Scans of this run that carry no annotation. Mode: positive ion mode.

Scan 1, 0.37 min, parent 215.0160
215.0176/1000 211.0138/97 197.0097/62 185.9472/56 174.9888/65 169.0360/97 154.1217/81 154.0484/153 133.9304/67 133.1031/62 132.9452/83 132.0975/93 131.9327/74 128.0694/83 127.0373/201 113.9388/81 113.0223/56 101.0473/97

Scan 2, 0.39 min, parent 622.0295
622.0291/1000 567.8405/25 540.0083/114 477.9850/38 475.9914/46 455.9808/48 442.4282/22 439.0461/22 413.9688/25 373.9522/28 371.9681/23 349.0391/23 331.9557/42 329.9672/23 310.0242/51 291.9274/26 289.9422/51 288.9323/32 274.9317/77 269.9358/85 267.9417/47 247.9312/30 245.9352/51 230.9203/29 227.9233/89 226.9185/20 225.9308/23 212.9138/39 204.0688/20 203.9731/22 203.0508/43 188.9298/22 186.9599/54 176.0657/22 154.0851/27 84.9640/22

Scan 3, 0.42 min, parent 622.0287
622.0293/1000 558.0212/31 541.0121/21 540.0067/111 477.9868/27 475.9829/26 457.9818/23 445.0638/31 417.0457/29 413.9856/31 411.9824/28 393.9777/46 331.9497/61 311.9456/34 290.9358/19 289.9445/42 288.9119/22 285.9479/22 274.9333/30 269.9335/46 267.9382/26 247.9329/39 246.9187/22 245.9323/64 228.9044/25 227.9266/32 226.0457/45 225.9306/31 222.9632/20 210.9164/30 196.9634/22 193.0416/20 191.0482/22 185.9492/48 184.9790/42 147.9533/22

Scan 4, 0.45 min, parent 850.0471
810.0134/83 809.0055/160 808.0065/1000 807.8689/63 678.9500/71 678.4453/60 677.9941/56 675.9843/72 673.9297/48 635.9713/48 620.1185/62 574.9844/54 571.9569/50 568.9753/53 563.9706/63 535.0190/57 481.0206/89 477.0650/56 431.9453/51 415.0555/47 407.0912/53 359.9469/54 322.0135/48 319.9305/59 316.1380/54 245.8796/48 236.9591/106 230.9187/50 228.9131/53 227.9237/113 203.0433/71 201.9614/51 176.0691/57 175.9817/62 164.0282/56 114.0626/53

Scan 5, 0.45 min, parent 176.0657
176.0664/1000 164.0354/160 160.0743/137 158.9454/47 158.0986/180 158.0319/137 158.0017/55 157.0985/94 150.9712/105 150.0148/82 147.0520/125 133.9242/156 132.0464/129 125.0079/82 115.0370/102 92.9011/125 78.9960/133

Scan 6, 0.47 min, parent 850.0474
850.0508/258 809.0171/146 808.0714/87 808.0006/1000 807.9044/106 693.9832/132 677.9449/52 655.9987/99 525.1747/62 503.9120/67 490.0590/56 429.9496/79 386.9733/65 348.7841/50 341.9753/55 338.0546/53 299.9346/53 284.8380/56 259.9306/62 259.0700/52 256.9784/52 255.9921/70 255.1000/50 248.9155/68 246.9173/52 245.9363/81 210.0531/55 204.0620/50 203.0574/123 191.9401/78 188.9605/53 187.0565/50 177.0732/61 176.0633/50 175.9902/87 155.9866/67

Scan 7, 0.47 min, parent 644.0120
644.0106/1000 642.1328/72 640.8832/72 543.9525/63 538.8138/78 498.0255/90 481.1932/90 475.9568/78 469.9644/63 465.0500/108 461.8077/138 441.0103/66 438.0679/93 430.0201/90 425.9396/60 424.0241/63 390.0139/54 387.0830/117 361.9263/69 338.9259/75 332.9556/114 319.1026/72 316.1454/153 286.2031/150 284.0030/165 248.9990/102 233.1082/54 230.0574/102 226.0494/132 222.0322/96 210.0459/81 204.0579/72 203.0599/87 176.0631/165 176.0441/72 127.9264/87

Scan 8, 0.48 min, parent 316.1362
316.1379/1000 300.3006/88 294.0864/56 275.2540/50 264.9724/130 257.2518/50 254.1074/74 238.9950/101 227.0896/85 207.0482/66 197.1007/93 196.0962/451 188.0756/111 182.0823/103 166.0819/72 165.0163/103 162.0450/66 161.9866/53 161.1294/88 161.0179/85 144.9969/69 144.9530/96 143.0322/294 139.1454/106 136.0441/40 132.1012/332 124.0463/188 121.1016/50 120.0787/85 118.0609/133 107.0464/114 95.0826/90 86.0937/85 80.9507/133

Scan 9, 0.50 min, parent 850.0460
850.0458/175 808.9860/119 808.0026/1000 807.9354/100 705.2536/51 696.0001/59 635.9759/101 602.1235/66 564.9625/59 563.9664/52 559.9147/58 538.4495/56 500.9854/52 451.9460/86 403.9468/51 383.9420/66 355.9328/58 346.9781/58 312.8664/59 291.9375/59 287.9641/49 280.8893/58 278.8585/54 246.9176/96 230.9220/58 228.9080/61 227.9272/122 213.0514/63 204.0575/51 203.0531/161 185.9466/66 175.9882/84 173.9838/54 173.0291/86 170.0122/59 82.9453/73

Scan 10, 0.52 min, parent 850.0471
850.0455/221 809.0051/429 807.9997/1000 792.1670/56 679.6684/83 676.9859/73 675.9816/287 598.0469/64 580.9117/97 563.9778/64 552.0084/66 535.0873/63 468.0007/80 451.9661/63 436.9480/52 398.7328/59 395.9234/56 392.9365/83 386.0493/56 366.9236/56 339.2421/52 331.2862/66 327.9858/54 319.9351/136 318.0313/52 267.9371/59 249.8945/50 227.9280/61 215.9632/54 210.0494/56 204.0589/50 203.0500/101 189.1908/59 176.0602/52 167.9407/75 164.9232/66

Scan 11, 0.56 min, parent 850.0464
850.0474/216 808.9942/158 808.9062/56 808.0048/1000 697.9371/53 675.9997/102 655.9704/83 648.0957/66 643.9583/60 550.3578/55 535.9511/70 471.9580/53 470.9352/73 460.0131/55 442.0103/51 435.8634/62 422.8697/92 354.9473/49 339.9451/88 328.9637/56 320.9126/66 319.9348/103 297.9312/53 248.9142/133 246.9076/64 245.9376/156 245.7301/68 227.9314/62 225.9262/66 225.0126/53 212.9180/64 203.0513/322 203.0185/60 189.9401/62 184.9655/58 148.8683/100

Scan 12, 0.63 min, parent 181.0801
165.0847/52 165.0529/197 159.9701/1000 148.9850/56 141.9578/692 141.0101/88 140.0620/67 139.9630/251 139.0714/54 138.0627/67 136.0776/115 130.9639/44 121.0261/75 113.9635/138 112.0789/79 105.0365/77 102.9452/73 97.9695/157 96.9666/50 88.9290/52 85.0265/67 84.9603/69

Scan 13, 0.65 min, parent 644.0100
644.0107/1000 641.7167/52 605.1541/64 592.8320/61 571.0894/41 554.9050/52 548.8662/55 530.8776/108 509.0841/35 463.0339/58 462.9879/58 430.0915/90 409.0214/87 407.0914/76 352.9264/50 344.9915/93 342.8399/96 330.3647/35 280.0556/87 266.9496/85 195.9774/82 179.0656/125 161.0195/102 144.1013/52

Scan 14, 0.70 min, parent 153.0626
153.0630/1000 125.0489/93 113.9618/81 109.0985/101 95.0149/128 92.0408/113 78.9968/87

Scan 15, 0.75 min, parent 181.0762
181.0779/371 177.9753/251 175.9867/206 165.0557/285 163.0263/117 159.9698/870 153.9552/165 147.9721/179 141.9588/1000 140.0478/189 139.9543/86 138.0661/117 137.0792/52 136.0750/574 135.0919/89 129.8981/120 123.0261/134 120.0376/103 117.9355/93 113.9623/378 112.9584/117 111.0735/120 110.0728/93 102.9497/89 99.9458/127 97.9672/385 90.9477/127

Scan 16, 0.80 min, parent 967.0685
922.0176/1000 789.9794/81 757.7978/84 742.8050/81 726.9138/93 719.0034/48 715.3599/96 698.4502/93 692.9484/51 687.8448/72 677.9606/54 644.0945/66 637.0122/84 565.9697/93 545.9523/45 532.5920/96 374.9509/72 345.1873/105 339.9438/60 318.9109/75 303.9376/117 285.7358/105 277.1130/84 258.9661/96 250.9195/72 228.9076/72 210.0474/33 203.0483/123

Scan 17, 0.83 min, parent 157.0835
157.0825/1000 152.9480/110 150.0669/141 141.0928/103 139.9706/52 139.0020/120 98.9830/127

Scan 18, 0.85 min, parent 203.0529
203.0502/196 198.9809/76 197.0159/84 193.0403/132 181.0423/100 180.0280/176 179.1111/48 179.0024/564 178.9759/240 177.9735/132 174.9681/64 163.0269/144 161.0113/164 159.9688/796 148.9745/128 145.0639/288 145.0274/308 143.9547/120 142.9874/212 141.9580/572 136.9577/136 132.9695/144 131.9752/140 128.9583/132 125.9887/172 119.9403/104 118.9429/1000 113.9630/436 102.9450/132 97.9702/108 90.9464/116 85.9622/92 84.9583/376

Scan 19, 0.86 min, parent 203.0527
203.0527/802 184.0062/115 180.0149/97 179.9890/171 178.9985/304 178.9715/147 177.9844/161 176.9952/134 163.0279/406 160.9712/194 159.9936/207 159.9663/387 159.0073/171 158.0168/152 156.9673/134 148.9755/92 147.0752/184 145.9608/124 145.0622/60 145.0193/152 143.0056/161 142.9367/161 141.9576/1000 136.9534/258 134.9527/240 123.0145/161 118.9403/502 114.9823/171 113.9639/309 112.9538/120 107.0872/106 102.9600/180 100.9320/147 88.9314/152 84.9598/507 81.9330/115

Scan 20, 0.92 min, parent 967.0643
925.0432/103 923.9888/159 923.0291/246 922.0088/1000 921.8239/116 921.6487/159 899.1122/112 876.8890/103 869.8073/108 807.9930/86 797.2441/155 774.1027/78 773.7007/91 758.0157/116 757.4321/108 692.9223/181 682.7605/121 668.8871/112 657.9581/164 622.9304/78 619.7681/151 473.8158/121 472.9429/138 444.9803/159 433.9737/159 409.8366/125 339.9351/203 321.9166/190 287.8698/103 283.0904/168 279.9786/99 254.9656/116 247.9329/172 188.0699/198 175.0023/185 166.9346/207

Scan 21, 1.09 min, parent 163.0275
163.0310/427 145.1035/97 133.9754/90 131.0375/197 128.9843/86 121.0234/97 120.0835/193 118.9448/117 117.0540/128 115.9640/121 105.0324/117 102.9485/107 84.9582/1000 75.9334/38

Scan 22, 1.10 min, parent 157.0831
157.0832/1000 144.9897/74 140.9655/48 140.8710/104 113.0288/54 110.0684/52 97.9961/104 97.9317/65 95.0870/63 94.9588/46

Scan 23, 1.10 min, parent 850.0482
850.0485/328 813.3734/46 808.9985/238 808.3869/52 808.0020/1000 807.9262/70 706.4005/38 694.0076/47 675.9758/93 666.7654/47 651.9323/52 633.0341/51 563.9594/49 561.7202/44 559.9476/57 548.4188/62 503.9001/38 495.9362/49 471.9502/51 462.7897/42 441.9827/51 389.0005/62 345.9086/55 337.9357/39 322.9760/41 292.9221/55 251.1628/46 247.9346/51 246.9190/55 231.9042/51 227.9266/70 225.9360/86 217.9603/62 214.9570/39 212.9152/80 173.9892/82

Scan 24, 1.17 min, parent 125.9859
114.0423/147 106.9915/94 106.9418/107 100.0734/103 84.9599/1000

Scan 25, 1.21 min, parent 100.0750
100.0747/1000 95.9227/81 78.5096/112

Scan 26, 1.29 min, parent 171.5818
169.0764/355 162.0130/473 155.1014/247 155.0622/333 149.0793/473 144.0784/237 141.9678/269 139.0585/527 135.1147/312 132.9815/269 131.9241/301 131.0638/344 130.0633/462 125.9860/419 115.0539/570 111.9078/172 110.0692/1000 95.0094/183 84.9596/473 82.0529/247

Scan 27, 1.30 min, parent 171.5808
170.0639/144 167.0577/171 155.0770/260 154.9654/192 152.9631/240 150.9712/151 143.9966/384 142.0579/260 133.0167/137 132.0827/226 130.0680/569 125.9892/137 118.0594/240 117.0562/185 110.0705/1000 109.0987/192 109.0824/185 82.0473/82

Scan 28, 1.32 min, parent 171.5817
170.0559/122 169.0768/119 165.0773/196 163.0630/181 159.0938/148 154.0322/133 153.0860/163 150.9465/148 148.0222/163 144.0790/133 143.9747/170 141.0536/85 140.0665/152 135.0693/122 132.0785/130 131.9270/107 131.0693/215 130.0643/1000 126.9635/115 122.0194/115 120.0071/159 118.0568/81 117.0557/170 113.9608/74 110.0683/567 85.0405/115 84.9585/111 83.0410/93

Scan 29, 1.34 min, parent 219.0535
219.0510/1000 210.0716/166 209.0775/522 209.0070/134 208.0524/127 207.0565/198 196.0125/166 194.9985/229 193.8002/121 191.0561/663 190.9981/452 177.0727/172 174.0565/255 173.0437/236 171.0318/159 162.0714/261 157.9465/204 154.0764/185 152.1075/191 152.0270/210 147.0178/198 135.9461/204 134.9873/236 134.0205/166 133.0194/204 131.0018/223 128.9994/146 125.9748/166 120.9442/210 115.0078/561 112.9901/229 87.0268/229

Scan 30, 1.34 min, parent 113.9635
113.9617/1000 75.0240/69

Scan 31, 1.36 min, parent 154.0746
154.0746/1000 142.0049/64 136.0934/47 135.1140/53 134.0618/24 131.9842/62 131.0400/72 125.0579/180 119.1073/18 119.0561/66 118.0955/62 114.0429/201 113.9618/82 105.0381/166 97.0651/61 96.0372/85 95.0818/61 83.9304/55

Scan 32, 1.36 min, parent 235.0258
235.0277/520 233.0345/173 211.1270/133 211.0498/81 210.1568/125 209.0726/137 208.0301/85 207.0317/1000 205.0112/302 203.1427/173 198.9890/137 197.1118/133 192.0643/185 191.0668/109 190.0222/181 187.9950/85 186.9989/44 177.0451/137 174.9682/121 159.9642/105 158.0867/89 157.0828/552 156.9934/125 156.9591/117 148.9894/609 148.0727/157 147.9457/181 134.9871/77 131.9835/125 130.9777/359 128.9991/81 117.9347/165 116.9353/44

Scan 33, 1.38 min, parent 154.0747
154.0736/1000 137.0653/33 134.9409/50 134.0554/180 133.0578/66 133.0167/56 131.9796/45 129.9787/59 125.0518/178 122.9986/55 118.0946/128 117.9313/49 115.0104/40 114.0425/253 114.0064/20 110.0296/43 106.9908/46 105.0368/121 97.0663/47 96.9935/47 96.0349/73 78.0202/47

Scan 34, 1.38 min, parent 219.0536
219.0533/1000 209.0631/217 205.0133/81 200.1294/102 200.1024/90 195.0480/84 192.9919/75 192.0622/196 191.0594/546 191.0019/155 189.0466/335 174.9974/93 173.1357/99 173.0781/134 173.0521/258 171.0347/68 168.0893/112 162.8685/34 155.0009/99 154.0760/637 152.9972/118 151.0281/183 147.0278/90 144.9561/71 141.9345/90 133.0156/304 115.0059/193 114.9833/81 114.0404/115 112.9894/199 97.9988/109 97.9690/115 90.0525/106 87.0811/81 84.9551/118

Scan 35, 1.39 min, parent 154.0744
154.0739/1000 152.0420/57 148.9902/23 145.0754/60 135.0813/49 134.9421/95 134.0581/180 133.0161/40 131.9741/70 125.0608/41 124.0418/14 123.0460/50 118.0930/60 114.0425/102 113.9655/38 112.0312/41 111.9667/73 105.0385/221 97.0681/40 93.0665/40 88.9830/20

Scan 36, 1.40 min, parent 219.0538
219.0558/1000 217.0477/74 210.0825/97 210.0541/61 209.0714/837 207.0517/124 203.9798/61 202.1043/84 202.0890/61 196.1362/100 192.0545/71 191.0543/376 191.0005/87 189.0448/363 186.9846/84 177.1968/118 173.0460/126 171.0301/79 163.0809/79 163.0253/95 160.0574/142 154.0734/755 151.0200/58 147.0081/197 146.0647/100 135.9455/105 134.0585/95 133.0146/337 125.0520/108 115.0050/321 112.9916/281 106.9827/97 100.9326/79 96.9393/95 90.0531/84 86.0958/113

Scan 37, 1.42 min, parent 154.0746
154.0750/1000 151.0273/103 141.0511/70 135.9221/42 135.0819/60 135.0481/68 134.0609/264 133.0381/86 131.9774/91 131.0191/99 125.0538/99 125.0015/68 121.0340/81 120.0470/83 118.0923/70 114.0445/197 113.9634/66 111.9650/60 109.1004/42 105.0374/91 96.0320/109 93.0323/48 87.0254/76 83.0482/52 80.9459/87

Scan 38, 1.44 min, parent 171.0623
171.0635/1000 158.0423/93 153.1043/40 152.0708/30 148.9608/59 148.0771/70 142.0613/108 137.0272/68 133.0880/42 125.0546/51 117.0561/45 115.0506/308 110.0735/49 110.0078/40 89.9316/59 84.9571/72 82.0509/52

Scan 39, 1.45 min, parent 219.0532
219.0534/1000 209.0708/455 194.9480/134 192.0673/150 191.0596/549 189.0448/225 187.0486/103 185.9696/130 175.0461/119 171.0335/296 171.0004/123 157.9913/166 157.0775/87 157.0145/130 154.0749/794 151.0226/91 147.0316/308 146.0574/123 142.0836/115 141.0180/146 134.9951/134 133.0124/229 131.0003/229 130.0679/123 129.0168/130 128.9962/95 125.0024/265 115.0082/138 112.9894/474 106.9786/123 96.0335/403 86.0937/126

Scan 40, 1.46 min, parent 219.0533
219.0554/1000 210.0722/330 210.0452/157 209.0659/770 200.0941/178 195.0923/194 191.0577/963 190.0458/188 189.0407/272 176.9831/157 173.0504/618 172.1334/157 171.0275/136 168.0578/246 161.0603/157 161.0093/157 160.0979/167 158.9675/157 158.0000/183 156.0303/178 154.0750/309 152.9985/272 151.0320/152 147.0310/298 146.0642/105 143.0021/178 134.9900/110 134.0580/178 133.0192/288 129.0226/136 115.0048/167 114.0418/183 112.9885/89

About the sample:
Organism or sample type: Homo sapiens
MS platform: maXis 4G
Preparation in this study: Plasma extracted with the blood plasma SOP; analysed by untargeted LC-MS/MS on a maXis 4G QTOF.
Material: blood plasma
Clinical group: liver cirrhosis
Dataset: Nobel twin study blood plasma
